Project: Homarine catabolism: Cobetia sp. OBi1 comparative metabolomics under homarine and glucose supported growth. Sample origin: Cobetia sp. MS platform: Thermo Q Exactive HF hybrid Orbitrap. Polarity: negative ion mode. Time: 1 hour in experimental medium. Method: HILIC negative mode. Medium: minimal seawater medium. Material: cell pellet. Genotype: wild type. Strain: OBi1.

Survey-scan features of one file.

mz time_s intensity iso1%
143.070 136 1.4e5 -
145.086 136 1.1e5 -
74.990 136 9.5e4 -
187.097 136 8.1e4 -
99.044 136 6.5e4 -
93.018 136 5.6e4 -
201.124 136 4.6e4 -
127.075 136 4.3e4 -
201.113 136 3.2e4 -
113.035 137 2.3e5 -
312.171 137 2.2e5 -
129.055 137 1.7e5 -
156.996 137 1.7e5 -
117.055 137 1.6e5 -
61.001 137 1.3e5 -
313.176 137 1.1e5 -
177.033 137 7.8e4 -
170.081 137 6.2e4 -
229.144 137 4.5e4 -
99.008 138 2.3e5 -
176.038 138 6.0e4 -
235.953 139 2.2e5 -
210.931 139 3.3e4 -
310.902 141 1.5e5 -
623.299 141 5.5e4 -
233.924 141 4.1e4 -
134.046 141 4.0e4 -
88.987 141 3.2e4 -
116.024 142 3.8e4 -
236.953 142 3.1e4 -
173.957 143 2.0e5 17
93.019 143 5.0e4 -
164.035 143 5.0e4 -
214.080 144 2.1e5 -
61.004 144 5.2e4 -
346.872 144 5.1e4 -
125.899 145 1.8e5 -
140.009 145 9.5e4 -
103.998 145 3.3e4 -
123.019 145 3.1e4 -
111.008 145 3.0e4 -
105.935 146 2.3e5 -
61.017 146 1.3e5 -
174.954 146 1.2e5 -
426.839 146 5.5e4 -
115.939 146 5.5e4 -
216.830 146 4.1e4 -
338.910 146 3.7e4 -
212.237 146 3.2e4 -
194.939 147 1.7e5 -
428.837 147 4.7e4 -
212.834 148 8.5e4 -
155.946 148 7.0e4 -
194.868 148 6.7e4 -
212.131 148 6.4e4 -
127.896 148 5.8e4 -
196.866 148 4.6e4 -
159.011 148 3.6e4 -
207.865 148 3.2e4 -
232.924 149 2.1e5 -
203.869 149 1.6e5 -
205.867 149 1.3e5 -
130.930 149 1.0e5 -
214.832 149 1.0e5 -
107.933 149 9.9e4 -
298.957 149 7.7e4 -
560.876 149 4.4e4 -
206.046 149 3.8e4 -
332.884 149 3.3e4 -
147.065 152 1.8e5 -
98.955 152 8.0e4 -
157.086 152 3.5e4 -
311.902 152 3.3e4 -
157.011 153 6.2e4 -
126.986 153 6.1e4 -
234.932 153 3.5e4 -
61.010 153 3.1e4 -
68.013 155 2.3e5 -
136.051 155 2.0e5 -
110.035 155 1.9e5 -
121.051 155 1.8e5 -
76.987 155 1.8e5 -
163.062 155 1.8e5 -
66.009 155 1.7e5 -
148.051 155 1.6e5 -
133.051 155 1.6e5 -
124.051 155 1.3e5 -
122.035 155 1.2e5 -
150.066 155 1.2e5 -
186.078 155 1.2e5 -
159.067 155 1.1e5 -
76.003 155 1.0e5 -
107.024 155 9.9e4 -
108.019 155 8.5e4 -
135.067 155 8.2e4 -
175.062 155 7.9e4 -
134.071 155 7.9e4 -
90.009 155 7.3e4 -
149.046 155 6.7e4 -
84.019 155 5.7e4 -
185.082 155 4.7e4 -
187.062 155 4.3e4 -
165.077 155 3.8e4 -
110.043 155 3.3e4 -
120.056 156 2.7e5 -
145.051 156 2.6e5 -
105.045 156 2.1e5 -
130.040 156 1.9e5 -
118.040 156 1.5e5 -
131.035 156 1.5e5 -
171.067 156 1.5e5 -
157.051 156 1.4e5 -
134.035 156 1.3e5 -
96.056 156 9.0e4 -
162.067 156 7.7e4 -
146.071 156 7.7e4 -
177.077 156 7.3e4 -
161.082 156 7.1e4 -
144.056 156 6.8e4 -
188.093 156 5.4e4 -
116.024 156 5.2e4 -
162.078 156 4.7e4 -
190.073 156 4.7e4 -
119.060 156 4.3e4 -
63.961 156 3.0e4 -
311.902 158 3.3e4 -
107.933 159 7.2e4 -
165.040 162 3.9e4 -
146.035 163 3.4e4 -
107.037 163 3.1e4 -
132.056 166 2.7e5 -
120.056 166 2.0e5 -
136.051 166 1.6e5 -
133.051 166 1.2e5 -
157.051 166 8.2e4 -
172.062 166 5.4e4 -
116.024 166 4.7e4 -
162.078 166 3.6e4 -
165.077 166 3.1e4 -
76.987 168 9.3e4 -
185.082 168 3.9e4 -
305.082 168 3.8e4 -
101.034 168 3.4e4 -
61.998 169 9.6e4 -
241.083 170 3.0e5 -
121.982 170 3.6e4 -
304.079 171 2.8e5 -
109.941 171 3.5e4 -
379.027 172 7.4e4 -
277.060 172 5.9e4 -
200.997 172 4.8e4 -
145.051 174 2.8e5 -
111.055 174 2.1e5 -
136.051 174 1.8e5 -
123.055 174 1.8e5 -
110.035 174 1.6e5 -
148.051 174 1.6e5 -
163.062 174 1.4e5 -
124.051 174 1.4e5 -
121.051 174 1.4e5 -
107.024 174 1.0e5 -
65.997 174 9.3e4 -
67.029 174 8.8e4 -
175.062 174 8.5e4 -
84.019 174 5.7e4 -
165.077 174 4.8e4 -
127.050 174 4.3e4 -
61.005 174 4.0e4 -
135.055 174 3.7e4 -
242.086 174 3.5e4 -
253.217 174 3.1e4 -
120.056 175 2.1e5 -
130.040 175 1.7e5 -
105.045 175 1.7e5 -
134.035 175 1.5e5 -
171.067 175 1.4e5 -
131.035 175 1.3e5 -
118.040 175 1.2e5 -
186.078 175 1.1e5 -
96.056 175 9.9e4 -
138.066 175 9.0e4 -
160.051 175 4.6e4 -
110.024 175 3.7e4 -
185.154 175 3.7e4 -
133.991 177 2.2e5 -
227.111 177 4.7e4 -
154.992 177 3.0e4 -
151.039 177 3.0e4 -
127.039 178 4.3e4 -
61.001 180 2.6e5 -
61.017 180 9.8e4 -
94.997 180 3.1e4 -
123.008 180 3.1e4 -
68.013 181 2.1e5 -
128.053 182 9.3e4 -
130.057 182 5.5e4 -
236.953 182 3.2e4 -
91.039 183 4.1e4 -
123.901 184 2.1e5 -
227.105 184 4.3e4 -
130.040 186 2.3e5 -
105.045 186 2.3e5 -
133.051 186 2.2e5 -
121.051 186 2.2e5 -
136.051 186 2.0e5 -
118.040 186 1.9e5 -
131.035 186 1.9e5 -
171.067 186 1.8e5 -
110.035 186 1.7e5 -
163.062 186 1.7e5 -
148.051 186 1.6e5 -
159.067 186 1.5e5 -
150.066 186 1.5e5 -
157.051 186 1.5e5 -
122.035 186 1.4e5 -
186.078 186 1.3e5 -
93.008 186 1.2e5 -
177.077 186 1.1e5 -
96.056 186 1.0e5 -
108.056 186 9.3e4 -
69.008 186 8.6e4 -
146.071 186 8.6e4 -
173.083 186 8.4e4 -
189.077 186 8.3e4 -
162.067 186 7.6e4 -
121.040 186 7.3e4 -
162.078 186 6.0e4 -
119.060 186 5.4e4 -
123.067 186 4.5e4 -
104.024 186 4.0e4 -
191.093 186 3.6e4 -
110.043 186 3.5e4 -
119.024 186 3.0e4 -
171.102 187 3.2e4 -
61.005 188 4.3e4 -
61.001 189 2.9e5 -
125.899 189 9.1e4 -
212.131 189 5.3e4 -
198.954 190 3.7e4 -
152.046 191 3.4e4 -
198.078 192 3.2e4 -
65.013 193 2.9e5 -
76.987 194 1.7e5 -
94.962 194 3.6e4 -
234.932 194 3.4e4 -
208.934 196 6.8e4 -
61.017 197 1.3e5 -
292.892 197 7.8e4 -
117.928 198 6.8e4 -
236.953 199 3.3e4 -
170.027 201 3.4e4 -
131.070 201 3.1e4 -
227.108 202 4.5e4 -
233.924 202 4.0e4 -
103.998 203 3.3e4 -
241.217 204 3.7e4 -
135.035 205 3.4e4 -
185.154 205 3.3e4 -
141.074 206 3.7e4 -
169.069 207 1.9e5 11
61.005 207 3.8e4 -
110.975 208 1.8e5 -
61.009 208 3.7e4 -
145.051 210 2.9e5 -
130.040 210 2.4e5 -
105.045 210 2.3e5 -
163.062 210 2.2e5 -
136.051 210 2.0e5 -
147.067 210 1.9e5 -
186.078 210 1.9e5 -
157.051 210 1.8e5 -
148.051 210 1.8e5 -
150.066 210 1.7e5 -
134.035 210 1.6e5 -
131.035 210 1.6e5 -
107.024 210 1.2e5 -
144.056 210 1.1e5 -
173.083 210 1.1e5 -
90.009 210 1.0e5 -
198.078 210 8.3e4 -
116.024 210 7.9e4 -
98.035 210 3.4e4 -
61.001 211 2.5e5 -
160.949 211 3.0e4 -
286.912 212 3.4e4 -
122.024 213 1.1e5 -
93.017 213 3.3e4 -
152.035 214 3.0e4 -
168.066 215 6.1e4 -
84.950 215 5.6e4 -
98.966 215 4.4e4 -
623.299 215 3.9e4 -
127.896 215 3.2e4 -
82.953 217 1.4e5 -
112.039 217 5.1e4 -
134.972 217 4.0e4 -
158.045 218 1.4e5 -
258.921 219 6.0e4 -
94.962 219 3.7e4 -
104.024 220 8.2e4 -
249.098 220 4.1e4 -
61.027 221 4.3e4 -
257.239 221 3.4e4 -
93.000 221 3.4e4 -
76.987 222 1.5e5 -
138.066 222 1.2e5 -
156.943 222 4.1e4 -
121.051 223 3.0e5 -
131.035 223 2.9e5 -
134.046 223 2.7e5 -
136.051 223 2.5e5 -
163.062 223 2.4e5 -
148.051 223 2.4e5 -
118.040 223 2.4e5 -
134.035 223 2.3e5 -
171.067 223 2.3e5 -
157.051 223 2.3e5 -
150.066 223 2.3e5 -
159.067 223 2.3e5 -
110.035 223 2.0e5 -
147.067 223 2.0e5 -
90.009 223 2.0e5 -
122.035 223 1.9e5 -
186.078 223 1.8e5 -
124.051 223 1.6e5 -
144.056 223 1.4e5 -
173.083 223 1.3e5 -
198.078 223 1.3e5 -
93.008 223 1.3e5 -
146.071 223 1.3e5 -
175.062 223 1.2e5 -
108.056 223 1.2e5 -
162.067 223 1.1e5 -
119.060 223 1.1e5 -
116.024 223 1.1e5 -
121.040 223 1.1e5 -
135.067 223 1.1e5 -
189.077 223 1.0e5 -
162.078 223 9.3e4 -
149.046 223 8.6e4 -
202.073 223 8.1e4 -
184.062 223 8.0e4 -
123.067 223 7.6e4 -
174.078 223 7.5e4 -
185.083 223 7.2e4 -
187.062 223 7.1e4 -
190.073 223 7.0e4 -
133.040 223 6.7e4 -
135.055 223 6.6e4 -
160.051 223 6.5e4 -
146.035 223 6.4e4 -
160.062 223 5.9e4 -
164.082 223 5.9e4 -
173.046 223 5.9e4 -
199.073 223 5.3e4 -
143.034 223 5.3e4 -
183.067 223 5.1e4 -
156.056 223 5.1e4 -
119.024 223 5.1e4 -
448.059 223 4.4e4 -
94.040 223 4.2e4 -
169.051 223 3.7e4 -
250.095 223 3.5e4 -
93.020 223 3.2e4 -
68.024 223 3.0e4 -
115.039 224 1.3e5 -
95.975 224 1.2e5 -
140.009 224 5.6e4 -
106.980 226 3.3e4 -
313.931 227 8.9e4 -
113.023 227 8.3e4 -
194.076 227 8.0e4 -
337.089 227 4.4e4 -
94.997 227 3.4e4 -
212.132 228 4.8e4 -
94.996 228 4.0e4 -
103.998 228 3.4e4 -
84.044 228 3.1e4 -
623.299 228 3.1e4 -
312.172 228 3.0e4 -
275.097 229 9.1e4 -
98.955 229 3.0e4 -
68.013 230 2.3e5 -
131.035 230 2.0e5 -
76.987 230 1.9e5 -
66.009 230 1.7e5 -
90.009 230 1.3e5 -
108.019 230 1.0e5 -
149.046 230 1.0e5 -
161.082 230 8.4e4 -
210.078 230 6.7e4 -
110.043 230 6.5e4 -
84.019 230 6.5e4 -
227.104 230 6.3e4 -
108.039 230 6.0e4 -
148.062 230 5.3e4 -
133.059 230 4.6e4 -
191.093 230 4.5e4 -
119.035 230 4.2e4 -
84.027 230 4.1e4 -
